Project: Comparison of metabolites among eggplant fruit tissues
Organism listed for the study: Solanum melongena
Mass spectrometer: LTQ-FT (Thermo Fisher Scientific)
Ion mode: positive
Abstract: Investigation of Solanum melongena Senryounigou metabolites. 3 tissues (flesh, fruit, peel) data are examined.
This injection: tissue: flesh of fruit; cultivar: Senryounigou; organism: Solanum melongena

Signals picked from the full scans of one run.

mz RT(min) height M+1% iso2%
376.038 41.09 1.7e4 - -
1120.729 41.09 4.6e3 - -
1204.811 41.09 2.9e3 82 -
1141.659 41.16 4.2e3 - -
480.308 41.28 3.8e3 - -
685.481 41.36 6.5e3 - -
762.529 41.40 3.1e3 - -
379.038 41.49 3.1e3 - -
707.465 41.54 1.1e4 - -
702.507 41.63 5.0e3 - -
725.496 41.72 3.1e3 42 -
724.492 41.85 6.2e3 - -
235.180 42.08 1.7e4 - -
235.181 42.24 1.4e4 - -
520.350 42.30 1.2e4 - -
520.368 42.30 3.4e3 47 -
520.340 42.34 1.2e5 33 2
520.322 42.34 1.5e4 21 -
380.032 42.34 8.9e3 - -
1226.798 42.34 6.6e3 60 30
260.166 42.34 4.4e3 50 -
260.168 42.34 3.7e3 34 -
480.308 42.34 3.6e3 - -
540.612 42.38 4.0e3 - -
236.184 42.45 3.0e3 - -
833.518 42.80 4.5e3 - -
740.523 42.84 4.1e3 51 -
686.484 42.84 3.9e3 - -
736.492 43.21 2.3e4 36 10
295.227 43.21 3.4e3 - -
235.180 43.39 1.5e4 - -
555.293 43.43 7.1e3 - -
573.304 43.48 7.3e3 36 -
1119.693 43.48 3.1e3 - -
613.496 43.52 3.5e3 - -
1119.726 43.57 1.3e4 - -
954.616 43.57 1.0e4 64 24
379.038 43.57 3.4e3 - -
613.483 43.61 3.0e4 39 -
775.536 43.61 1.1e4 54 -
